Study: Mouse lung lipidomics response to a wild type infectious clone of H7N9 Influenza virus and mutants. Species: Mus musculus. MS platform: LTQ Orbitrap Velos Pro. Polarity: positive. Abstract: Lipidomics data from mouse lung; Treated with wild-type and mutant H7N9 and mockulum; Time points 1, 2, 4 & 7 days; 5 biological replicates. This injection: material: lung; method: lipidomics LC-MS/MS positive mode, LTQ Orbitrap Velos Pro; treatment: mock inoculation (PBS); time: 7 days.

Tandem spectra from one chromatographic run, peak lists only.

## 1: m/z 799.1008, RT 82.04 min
183.986 [17%]; 429.108 [20%]; 525.503 [12%]; 605.120 [38%]; 613.565 [11%]; 637.479 [11%]; 657.561 [24%]; 658.638 [13%]; 699.563 [12%]; 700.765 [11%]; 710.817 [11%]; 712.009 [11%]; 725.684 [10%]; 737.780 [15%]; 738.638 [20%]; 739.659 [100%]; 740.677 [36%]; 755.838 [21%]; 756.602 [16%]; 765.694 [11%]; 780.812 [75%]; 781.698 [86%]

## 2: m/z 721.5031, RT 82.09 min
94.062 [4%]; 95.084 [6%]; 100.111 [7%]; 184.072 [100%]; 185.076 [15%]; 316.918 [4%]; 337.955 [4%]; 374.396 [4%]; 400.335 [4%]; 518.867 [5%]; 686.932 [4%]

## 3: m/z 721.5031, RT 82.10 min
184.079 [41%]; 465.449 [14%]; 475.458 [15%]; 477.476 [15%]; 505.490 [15%]; 533.469 [41%]; 559.385 [14%]; 575.362 [16%]; 577.372 [17%]; 589.433 [15%]; 591.368 [25%]; 623.597 [25%]; 633.560 [19%]; 647.373 [22%]; 658.699 [13%]; 661.448 [100%]; 663.560 [15%]; 665.307 [14%]; 676.822 [22%]; 703.088 [25%]; 703.713 [89%]; 704.596 [24%]

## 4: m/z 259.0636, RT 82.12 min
123.045 [8%]; 137.126 [9%]; 143.006 [6%]; 153.180 [10%]; 156.083 [6%]; 157.030 [23%]; 175.066 [21%]; 185.206 [9%]; 187.059 [8%]; 196.113 [6%]; 199.170 [31%]; 200.035 [12%]; 203.185 [19%]; 213.207 [14%]; 215.185 [10%]; 217.137 [87%]; 223.191 [7%]; 227.252 [12%]; 231.237 [17%]; 240.266 [8%]; 241.195 [100%]; 242.132 [44%]

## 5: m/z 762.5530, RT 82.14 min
100.112 [89%]; 124.999 [6%]; 184.072 [100%]; 185.076 [3%]; 439.201 [3%]; 495.264 [22%]; 551.325 [11%]; 607.387 [3%]

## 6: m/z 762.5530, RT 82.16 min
183.980 [20%]; 577.577 [4%]; 607.430 [10%]; 663.510 [100%]; 664.506 [3%]; 702.629 [2%]; 744.755 [8%]; 745.882 [2%]

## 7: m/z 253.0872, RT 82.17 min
95.085 [2%]; 100.112 [7%]; 108.926 [64%]; 109.101 [4%]; 116.968 [9%]; 121.101 [2%]; 123.080 [3%]; 126.937 [12%]; 132.962 [21%]; 149.132 [3%]; 150.955 [3%]; 150.973 [5%]; 168.983 [100%]; 177.127 [3%]; 179.067 [4%]; 193.020 [3%]; 195.035 [6%]; 195.100 [3%]; 211.030 [20%]; 211.152 [3%]; 217.158 [3%]; 235.166 [4%]

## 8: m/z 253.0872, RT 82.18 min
123.100 [5%]; 125.141 [2%]; 151.155 [3%]; 165.150 [3%]; 168.947 [6%]; 179.115 [3%]; 181.113 [2%]; 193.079 [23%]; 195.041 [22%]; 197.062 [4%]; 207.215 [6%]; 209.230 [3%]; 210.981 [100%]; 211.758 [3%]; 217.128 [10%]; 235.179 [46%]; 236.173 [4%]

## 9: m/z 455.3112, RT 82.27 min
209.161 [14%]; 251.138 [12%]; 267.219 [13%]; 281.201 [9%]; 295.308 [9%]; 307.256 [14%]; 309.206 [12%]; 315.241 [27%]; 323.212 [15%]; 325.243 [18%]; 329.244 [29%]; 367.286 [14%]; 381.211 [21%]; 395.285 [37%]; 396.990 [15%]; 399.317 [16%]; 409.417 [14%]; 410.275 [18%]; 413.071 [11%]; 419.396 [14%]; 437.417 [100%]; 438.393 [46%]

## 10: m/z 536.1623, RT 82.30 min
100.112 [6%]; 147.065 [3%]; 149.044 [56%]; 167.055 [14%]; 221.083 [14%]; 223.063 [9%]; 225.042 [4%]; 239.094 [4%]; 281.050 [76%]; 299.060 [100%]; 320.917 [3%]; 326.964 [7%]; 341.016 [10%]; 344.975 [23%]; 355.069 [3%]; 359.027 [14%]; 415.035 [42%]; 417.856 [11%]; 476.869 [13%]

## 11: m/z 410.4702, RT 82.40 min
100.138 [9%]; 123.084 [5%]; 164.122 [6%]; 216.948 [66%]; 238.249 [6%]; 267.179 [6%]; 280.205 [6%]; 310.223 [7%]; 322.275 [7%]; 332.271 [5%]; 336.189 [5%]; 350.277 [34%]; 351.249 [14%]; 352.260 [12%]; 353.254 [6%]; 364.430 [9%]; 365.342 [13%]; 368.361 [6%]; 369.207 [6%]; 375.413 [13%]; 392.305 [100%]; 393.299 [62%]

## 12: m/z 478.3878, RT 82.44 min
418.370 [5%]; 419.337 [3%]; 420.387 [2%]; 433.285 [100%]; 443.333 [2%]; 460.335 [16%]; 461.296 [8%]

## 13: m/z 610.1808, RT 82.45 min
100.112 [3%]; 149.044 [16%]; 167.055 [3%]; 221.083 [30%]; 225.041 [2%]; 239.094 [13%]; 266.998 [5%]; 281.050 [17%]; 283.262 [13%]; 285.008 [32%]; 299.060 [20%]; 311.294 [2%]; 344.974 [5%]; 355.068 [100%]; 400.983 [12%]; 415.035 [9%]; 418.993 [7%]

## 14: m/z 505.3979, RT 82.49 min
173.997 [6%]; 225.161 [5%]; 283.124 [8%]; 289.259 [5%]; 323.295 [5%]; 333.325 [6%]; 341.253 [6%]; 343.240 [5%]; 375.368 [5%]; 405.262 [5%]; 406.502 [5%]; 417.410 [12%]; 431.318 [9%]; 445.253 [49%]; 446.223 [6%]; 447.120 [27%]; 459.405 [9%]; 460.433 [14%]; 461.374 [7%]; 482.320 [5%]; 487.444 [100%]; 488.546 [14%]

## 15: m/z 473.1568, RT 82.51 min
100.112 [4%]; 103.075 [18%]; 116.967 [17%]; 123.041 [3%]; 134.978 [2%]; 181.082 [3%]; 195.035 [100%]; 197.077 [5%]; 209.076 [4%]; 228.172 [3%]; 237.082 [42%]; 253.105 [2%]; 255.119 [8%]; 267.119 [7%]; 281.135 [5%]; 296.943 [7%]; 305.091 [2%]; 325.162 [4%]; 341.159 [7%]; 357.054 [2%]; 361.157 [7%]; 417.218 [12%]

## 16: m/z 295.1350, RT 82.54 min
123.124 [6%]; 137.076 [5%]; 149.131 [8%]; 157.037 [5%]; 177.168 [4%]; 179.129 [5%]; 181.048 [3%]; 207.075 [8%]; 209.193 [3%]; 221.136 [8%]; 235.053 [17%]; 237.037 [100%]; 237.945 [4%]; 239.169 [4%]; 249.251 [9%]; 251.192 [3%]; 253.231 [9%]; 259.168 [15%]; 263.212 [4%]; 267.212 [4%]; 277.172 [87%]; 278.168 [10%]

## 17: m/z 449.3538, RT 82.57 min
95.085 [5%]; 100.111 [6%]; 109.101 [6%]; 123.078 [4%]; 123.116 [6%]; 125.133 [3%]; 137.132 [4%]; 149.023 [7%]; 149.132 [3%]; 150.026 [5%]; 165.163 [4%]; 167.860 [3%]; 196.909 [3%]; 308.912 [3%]; 315.211 [3%]; 389.229 [4%]; 404.950 [3%]; 416.764 [3%]; 431.319 [7%]; 431.418 [3%]; 437.364 [3%]; 449.357 [100%]

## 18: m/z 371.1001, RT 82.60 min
116.968 [17%]; 118.983 [2%]; 159.014 [3%]; 192.896 [2%]; 195.035 [100%]; 266.997 [4%]; 268.949 [8%]; 285.008 [25%]; 310.995 [9%]; 329.006 [9%]; 353.042 [3%]; 355.068 [21%]

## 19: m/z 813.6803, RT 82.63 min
184.021 [100%]; 628.600 [20%]; 631.126 [2%]; 651.359 [3%]; 725.677 [3%]; 726.669 [2%]; 728.620 [3%]; 752.855 [2%]; 753.701 [8%]; 754.812 [7%]; 755.730 [3%]; 756.760 [3%]; 771.754 [2%]; 795.132 [5%]; 795.767 [34%]

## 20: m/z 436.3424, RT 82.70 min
100.118 [32%]; 322.908 [2%]; 324.050 [3%]; 324.896 [2%]; 337.327 [2%]; 351.270 [2%]; 376.352 [4%]; 378.307 [3%]; 380.219 [2%]; 391.316 [100%]; 392.287 [3%]; 417.400 [4%]; 418.407 [20%]; 419.317 [8%]

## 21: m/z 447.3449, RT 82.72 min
85.098 [19%]; 99.074 [16%]; 141.087 [64%]; 148.918 [7%]; 289.050 [100%]; 307.142 [36%]; 431.152 [6%]

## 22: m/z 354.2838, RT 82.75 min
103.062 [100%]; 175.026 [68%]; 336.386 [8%]; 337.212 [29%]

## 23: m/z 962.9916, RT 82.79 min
564.383 [7%]; 683.672 [7%]; 700.656 [9%]; 745.469 [5%]; 768.797 [7%]; 771.334 [5%]; 788.791 [5%]; 817.856 [5%]; 874.876 [5%]; 876.765 [7%]; 878.366 [7%]; 889.647 [6%]; 899.905 [5%]; 902.718 [13%]; 903.595 [6%]; 904.989 [29%]; 905.783 [6%]; 926.598 [6%]; 927.866 [27%]; 945.132 [24%]; 945.920 [43%]; 962.982 [100%]

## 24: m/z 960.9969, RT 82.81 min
367.955 [5%]; 429.032 [5%]; 505.482 [5%]; 676.477 [5%]; 680.616 [5%]; 698.282 [5%]; 756.620 [15%]; 757.881 [7%]; 801.326 [6%]; 814.846 [5%]; 828.811 [5%]; 846.662 [5%]; 900.712 [7%]; 901.835 [7%]; 902.943 [19%]; 903.987 [6%]; 916.793 [8%]; 921.872 [5%]; 924.897 [5%]; 925.996 [48%]; 942.907 [38%]; 943.970 [100%]

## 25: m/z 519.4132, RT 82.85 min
195.089 [11%]; 255.178 [8%]; 281.164 [6%]; 311.140 [6%]; 313.216 [9%]; 387.297 [9%]; 431.410 [9%]; 443.375 [7%]; 445.327 [19%]; 457.549 [8%]; 459.370 [30%]; 460.374 [8%]; 461.375 [24%]; 473.268 [12%]; 474.415 [8%]; 475.456 [8%]; 483.487 [10%]; 485.321 [6%]; 500.505 [12%]; 501.482 [100%]; 502.536 [17%]; 503.241 [6%]

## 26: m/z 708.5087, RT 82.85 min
100.112 [4%]; 133.085 [2%]; 184.072 [11%]; 185.077 [2%]; 430.792 [3%]; 439.199 [4%]; 448.804 [12%]; 450.980 [3%]; 495.264 [58%]; 513.898 [2%]; 514.886 [22%]; 516.902 [10%]; 532.897 [7%]; 540.884 [9%]; 542.882 [10%]; 550.909 [4%]; 551.326 [100%]; 558.948 [9%]; 607.388 [63%]; 622.804 [15%]; 663.450 [14%]

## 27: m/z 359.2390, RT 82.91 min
123.045 [17%]; 137.077 [9%]; 149.004 [8%]; 165.058 [9%]; 211.166 [18%]; 237.096 [16%]; 247.204 [10%]; 249.050 [10%]; 253.122 [9%]; 255.090 [13%]; 271.055 [26%]; 285.130 [10%]; 299.092 [27%]; 301.187 [16%]; 313.225 [31%]; 314.261 [32%]; 316.120 [8%]; 317.157 [20%]; 323.285 [22%]; 327.232 [15%]; 341.242 [100%]; 342.252 [44%]

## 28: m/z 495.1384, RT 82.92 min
217.017 [3%]; 259.064 [100%]; 327.077 [9%]; 383.139 [26%]; 439.201 [37%]

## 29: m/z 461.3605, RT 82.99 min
100.112 [7%]; 109.945 [2%]; 123.041 [4%]; 137.055 [6%]; 149.023 [100%]; 181.082 [4%]; 195.099 [4%]; 255.119 [15%]; 269.134 [4%]; 275.742 [3%]; 327.835 [3%]; 329.155 [6%]; 355.812 [3%]; 387.167 [7%]; 389.254 [4%]; 398.053 [3%]; 454.861 [3%]

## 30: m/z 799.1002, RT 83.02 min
184.093 [14%]; 429.066 [15%]; 525.082 [8%]; 605.237 [13%]; 657.717 [8%]; 658.780 [9%]; 669.545 [8%]; 675.676 [8%]; 697.744 [8%]; 699.857 [9%]; 711.331 [11%]; 714.347 [7%]; 738.573 [17%]; 739.652 [100%]; 740.789 [38%]; 741.787 [18%]; 755.802 [25%]; 756.692 [10%]; 763.636 [11%]; 780.823 [84%]; 781.808 [95%]; 782.743 [12%]

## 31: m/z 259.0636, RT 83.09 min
97.009 [6%]; 123.089 [8%]; 133.018 [6%]; 137.130 [8%]; 149.162 [13%]; 156.968 [15%]; 175.088 [11%]; 179.095 [9%]; 189.125 [10%]; 197.225 [6%]; 199.140 [38%]; 200.037 [11%]; 201.138 [38%]; 203.190 [20%]; 206.087 [10%]; 213.127 [12%]; 217.009 [72%]; 227.246 [11%]; 231.119 [16%]; 240.289 [10%]; 241.094 [100%]; 242.117 [44%]

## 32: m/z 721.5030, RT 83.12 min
90.098 [3%]; 90.874 [3%]; 100.111 [5%]; 123.041 [6%]; 137.055 [4%]; 178.821 [4%]; 178.931 [3%]; 181.085 [4%]; 184.072 [100%]; 185.076 [11%]; 190.814 [3%]; 195.028 [4%]; 255.117 [4%]; 307.347 [4%]; 480.301 [4%]; 497.790 [4%]; 533.856 [4%]; 537.706 [4%]; 615.549 [4%]; 679.537 [4%]; 686.430 [4%]

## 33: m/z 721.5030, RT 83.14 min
184.043 [24%]; 365.381 [10%]; 485.278 [12%]; 531.343 [11%]; 533.554 [12%]; 559.398 [10%]; 575.456 [15%]; 591.463 [14%]; 597.489 [21%]; 603.507 [10%]; 607.519 [13%]; 623.675 [30%]; 633.386 [18%]; 647.594 [27%]; 661.459 [82%]; 663.468 [14%]; 675.703 [13%]; 676.911 [10%]; 685.630 [17%]; 702.999 [21%]; 703.682 [100%]; 704.598 [13%]

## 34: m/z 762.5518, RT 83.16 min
100.112 [81%]; 124.999 [5%]; 184.072 [100%]; 185.076 [4%]; 439.202 [3%]; 495.264 [21%]; 551.326 [10%]; 607.390 [2%]

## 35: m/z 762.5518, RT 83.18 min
184.038 [22%]; 577.641 [3%]; 607.490 [9%]; 663.533 [100%]; 664.458 [3%]; 744.783 [6%]

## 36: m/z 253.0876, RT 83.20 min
123.131 [4%]; 151.141 [3%]; 168.950 [8%]; 174.938 [3%]; 177.068 [3%]; 179.063 [3%]; 193.066 [18%]; 195.041 [21%]; 197.143 [4%]; 207.192 [9%]; 211.008 [100%]; 211.803 [3%]; 217.182 [10%]; 225.189 [4%]; 235.146 [57%]; 236.133 [3%]

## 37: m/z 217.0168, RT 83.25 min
114.090 [4%]; 115.069 [9%]; 121.001 [5%]; 130.094 [3%]; 133.013 [10%]; 135.133 [8%]; 155.078 [51%]; 157.013 [55%]; 157.922 [42%]; 159.109 [9%]; 161.049 [5%]; 171.086 [9%]; 173.136 [84%]; 175.037 [5%]; 175.957 [71%]; 185.077 [15%]; 186.076 [3%]; 189.169 [11%]; 197.972 [7%]; 199.152 [100%]; 200.166 [14%]; 200.768 [5%]

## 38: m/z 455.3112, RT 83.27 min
209.138 [19%]; 219.059 [12%]; 255.078 [11%]; 265.188 [17%]; 267.190 [27%]; 269.048 [12%]; 295.163 [19%]; 315.207 [25%]; 323.173 [27%]; 325.183 [24%]; 329.231 [24%]; 352.974 [13%]; 367.215 [14%]; 381.297 [28%]; 395.259 [62%]; 397.260 [30%]; 399.221 [14%]; 409.374 [19%]; 410.390 [13%]; 419.387 [14%]; 437.311 [100%]; 438.339 [63%]

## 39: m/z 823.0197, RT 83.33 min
519.410 [3%]; 523.603 [12%]; 549.629 [23%]; 551.567 [20%]; 563.640 [5%]; 577.641 [9%]; 579.451 [4%]; 628.109 [6%]; 629.054 [67%]; 653.588 [3%]; 681.771 [3%]; 690.437 [4%]; 717.441 [3%]; 735.641 [4%]; 759.952 [5%]; 761.345 [3%]; 762.857 [6%]; 763.660 [22%]; 764.889 [100%]; 767.608 [4%]; 804.804 [15%]; 805.753 [16%]

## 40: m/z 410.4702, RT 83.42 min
100.136 [7%]; 123.081 [6%]; 164.058 [5%]; 216.987 [59%]; 238.226 [5%]; 279.302 [6%]; 293.193 [6%]; 296.269 [8%]; 310.254 [6%]; 325.105 [6%]; 336.224 [7%]; 348.238 [6%]; 350.226 [36%]; 351.261 [13%]; 352.172 [11%]; 353.038 [9%]; 365.278 [14%]; 369.139 [10%]; 374.358 [11%]; 375.334 [8%]; 392.285 [100%]; 393.373 [39%]

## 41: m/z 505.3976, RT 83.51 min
183.130 [9%]; 311.306 [6%]; 373.090 [5%]; 375.257 [6%]; 387.247 [5%]; 391.220 [5%]; 407.435 [5%]; 417.370 [18%]; 421.327 [6%]; 431.388 [7%]; 443.373 [6%]; 445.349 [34%]; 447.155 [47%]; 448.150 [8%]; 459.429 [11%]; 460.433 [22%]; 463.438 [6%]; 469.484 [14%]; 486.779 [28%]; 487.535 [100%]; 488.366 [23%]; 496.983 [29%]

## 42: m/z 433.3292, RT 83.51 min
98.984 [100%]; 149.023 [52%]; 208.952 [13%]; 210.949 [14%]; 238.996 [2%]

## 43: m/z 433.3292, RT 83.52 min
85.084 [29%]; 99.101 [14%]; 127.095 [60%]; 141.080 [63%]; 149.030 [18%]; 211.050 [4%]; 275.086 [100%]; 289.091 [88%]; 289.804 [3%]; 293.167 [26%]; 307.179 [28%]; 318.941 [8%]; 320.920 [42%]; 321.963 [3%]; 322.916 [32%]; 343.118 [3%]; 345.157 [5%]; 373.189 [7%]; 375.318 [4%]; 414.471 [4%]; 415.381 [19%]; 416.368 [5%]

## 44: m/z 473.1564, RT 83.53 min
100.112 [3%]; 103.075 [14%]; 116.968 [13%]; 123.042 [4%]; 147.825 [2%]; 193.082 [3%]; 195.035 [100%]; 209.078 [5%]; 237.082 [38%]; 255.121 [5%]; 265.145 [2%]; 267.121 [5%]; 296.941 [5%]; 317.007 [2%]; 325.161 [3%]; 336.418 [2%]; 341.156 [4%]; 361.156 [6%]; 416.349 [2%]; 417.216 [11%]

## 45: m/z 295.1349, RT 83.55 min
122.993 [9%]; 134.941 [3%]; 137.063 [4%]; 149.087 [6%]; 153.076 [3%]; 159.110 [4%]; 179.105 [5%]; 181.107 [3%]; 183.137 [4%]; 207.136 [9%]; 211.100 [4%]; 221.120 [5%]; 235.061 [21%]; 237.007 [100%]; 238.091 [4%]; 249.164 [10%]; 253.159 [8%]; 259.224 [14%]; 267.269 [4%]; 276.187 [5%]; 277.186 [95%]; 278.145 [8%]

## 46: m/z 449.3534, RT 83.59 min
95.085 [8%]; 106.014 [6%]; 109.101 [17%]; 123.082 [5%]; 123.116 [12%]; 129.996 [5%]; 137.132 [7%]; 149.022 [16%]; 150.026 [9%]; 290.345 [5%]; 290.737 [5%]; 361.291 [6%]; 387.317 [6%]; 389.205 [7%]; 415.943 [5%]; 431.357 [6%]; 449.355 [100%]

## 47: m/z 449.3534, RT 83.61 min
85.100 [22%]; 99.111 [24%]; 100.121 [14%]; 141.061 [72%]; 142.018 [58%]; 143.052 [16%]; 149.043 [7%]; 149.964 [5%]; 289.177 [46%]; 290.118 [90%]; 291.093 [100%]; 307.175 [10%]; 308.125 [29%]; 309.245 [31%]; 349.427 [8%]; 361.254 [9%]; 389.244 [27%]; 391.323 [9%]; 430.376 [7%]; 431.341 [89%]; 432.224 [8%]; 433.141 [23%]

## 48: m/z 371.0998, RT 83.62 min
116.968 [23%]; 118.983 [3%]; 159.014 [2%]; 192.896 [2%]; 195.035 [100%]; 266.998 [4%]; 268.949 [8%]; 285.009 [26%]; 310.996 [6%]; 329.007 [6%]; 353.043 [2%]; 355.068 [12%]

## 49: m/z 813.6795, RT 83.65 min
183.997 [100%]; 606.560 [2%]; 619.184 [4%]; 627.591 [4%]; 628.575 [29%]; 673.656 [3%]; 725.735 [2%]; 728.687 [4%]; 739.618 [3%]; 753.729 [6%]; 754.740 [7%]; 755.652 [4%]; 767.898 [2%]; 777.699 [3%]; 795.105 [4%]; 795.745 [33%]; 796.726 [4%]

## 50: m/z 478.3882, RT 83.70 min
418.332 [6%]; 419.392 [3%]; 420.344 [4%]; 433.309 [100%]; 460.368 [16%]; 461.326 [11%]

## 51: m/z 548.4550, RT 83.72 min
305.267 [10%]; 306.210 [21%]; 416.375 [8%]; 418.401 [18%]; 436.450 [10%]; 448.532 [31%]; 449.462 [33%]; 460.448 [9%]; 463.277 [14%]; 475.562 [24%]; 485.396 [8%]; 488.468 [43%]; 489.543 [13%]; 490.372 [13%]; 491.297 [12%]; 503.373 [19%]; 512.544 [14%]; 513.415 [10%]; 529.638 [21%]; 530.542 [100%]; 531.491 [62%]; 539.701 [15%]

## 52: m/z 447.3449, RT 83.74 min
85.114 [19%]; 99.080 [17%]; 141.072 [72%]; 148.978 [7%]; 289.095 [100%]; 307.180 [33%]; 431.155 [4%]

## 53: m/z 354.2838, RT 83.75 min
103.049 [100%]; 175.029 [68%]; 336.291 [6%]; 337.195 [31%]

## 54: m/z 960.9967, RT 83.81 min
592.807 [7%]; 630.453 [5%]; 661.721 [18%]; 697.353 [6%]; 732.481 [6%]; 756.716 [10%]; 760.563 [5%]; 798.813 [5%]; 830.777 [6%]; 861.540 [8%]; 875.999 [12%]; 899.635 [6%]; 900.712 [20%]; 901.566 [14%]; 903.164 [21%]; 915.414 [10%]; 916.437 [9%]; 924.992 [22%]; 925.934 [64%]; 934.420 [8%]; 942.867 [43%]; 943.903 [100%]

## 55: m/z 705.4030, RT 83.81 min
93.909 [4%]; 123.041 [5%]; 151.813 [4%]; 181.083 [6%]; 184.072 [60%]; 195.097 [7%]; 197.079 [5%]; 211.093 [4%]; 255.118 [6%]; 259.064 [100%]; 260.021 [4%]; 292.937 [4%]; 318.868 [4%]; 327.077 [7%]; 337.339 [4%]; 427.143 [4%]; 453.216 [9%]; 469.327 [20%]; 535.865 [4%]; 579.358 [18%]; 632.014 [4%]; 705.395 [8%]

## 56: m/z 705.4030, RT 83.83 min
184.046 [6%]; 258.979 [50%]; 313.210 [3%]; 469.354 [100%]; 470.425 [2%]; 505.489 [2%]; 517.468 [4%]; 519.376 [2%]; 564.689 [2%]; 575.556 [3%]; 579.474 [10%]; 617.416 [5%]; 631.619 [4%]; 645.455 [9%]; 647.831 [2%]; 686.750 [5%]; 687.652 [18%]; 688.589 [5%]

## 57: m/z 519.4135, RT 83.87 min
195.187 [9%]; 255.168 [12%]; 311.296 [8%]; 313.242 [9%]; 327.266 [8%]; 387.275 [13%]; 403.302 [8%]; 419.327 [7%]; 420.329 [13%]; 431.329 [12%]; 445.442 [10%]; 457.491 [13%]; 459.437 [30%]; 460.435 [11%]; 461.279 [22%]; 474.394 [19%]; 476.976 [10%]; 483.481 [7%]; 500.529 [10%]; 501.483 [100%]; 502.395 [13%]; 503.188 [11%]

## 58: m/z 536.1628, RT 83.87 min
100.112 [5%]; 147.065 [4%]; 149.044 [56%]; 167.055 [11%]; 221.083 [12%]; 223.062 [11%]; 225.042 [3%]; 239.094 [6%]; 281.050 [76%]; 299.061 [100%]; 320.918 [4%]; 326.964 [5%]; 341.016 [9%]; 344.975 [25%]; 355.066 [3%]; 358.844 [2%]; 359.027 [16%]; 415.035 [46%]; 417.856 [10%]; 476.869 [13%]; 503.105 [2%]

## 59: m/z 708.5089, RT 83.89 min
100.112 [5%]; 133.086 [3%]; 184.072 [10%]; 277.216 [3%]; 430.793 [5%]; 439.204 [4%]; 448.803 [15%]; 450.976 [3%]; 495.264 [64%]; 512.889 [3%]; 513.897 [3%]; 514.886 [30%]; 516.902 [11%]; 532.897 [9%]; 540.885 [13%]; 542.882 [10%]; 550.911 [5%]; 551.326 [100%]; 558.948 [10%]; 607.388 [70%]; 622.806 [20%]; 663.450 [16%]

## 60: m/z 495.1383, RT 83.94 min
95.085 [2%]; 156.960 [2%]; 217.017 [5%]; 259.064 [100%]; 327.077 [34%]; 383.139 [53%]; 439.202 [36%]

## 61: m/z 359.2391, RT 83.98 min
100.108 [9%]; 123.003 [16%]; 137.104 [13%]; 211.046 [14%]; 237.035 [16%]; 247.195 [9%]; 255.190 [9%]; 271.122 [42%]; 277.264 [9%]; 285.125 [14%]; 299.184 [37%]; 300.030 [7%]; 301.223 [15%]; 302.110 [10%]; 313.242 [23%]; 314.382 [28%]; 315.297 [10%]; 317.118 [18%]; 323.320 [7%]; 324.280 [10%]; 341.288 [100%]; 342.257 [48%]

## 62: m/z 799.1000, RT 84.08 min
184.081 [12%]; 429.086 [14%]; 525.524 [10%]; 547.309 [8%]; 553.493 [10%]; 605.076 [16%]; 657.622 [14%]; 669.620 [14%]; 696.509 [9%]; 711.708 [26%]; 724.522 [13%]; 737.754 [14%]; 738.748 [34%]; 739.635 [100%]; 740.834 [46%]; 754.561 [9%]; 755.674 [22%]; 756.490 [9%]; 762.720 [11%]; 780.701 [67%]; 781.705 [93%]; 782.910 [14%]

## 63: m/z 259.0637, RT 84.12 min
85.094 [8%]; 117.094 [10%]; 123.088 [6%]; 133.111 [5%]; 148.172 [7%]; 149.063 [5%]; 157.112 [20%]; 163.065 [4%]; 174.044 [4%]; 175.118 [9%]; 197.191 [9%]; 199.149 [48%]; 205.226 [5%]; 213.078 [11%]; 217.078 [73%]; 218.135 [5%]; 223.270 [14%]; 224.116 [6%]; 225.114 [5%]; 240.249 [10%]; 241.164 [100%]; 242.104 [45%]
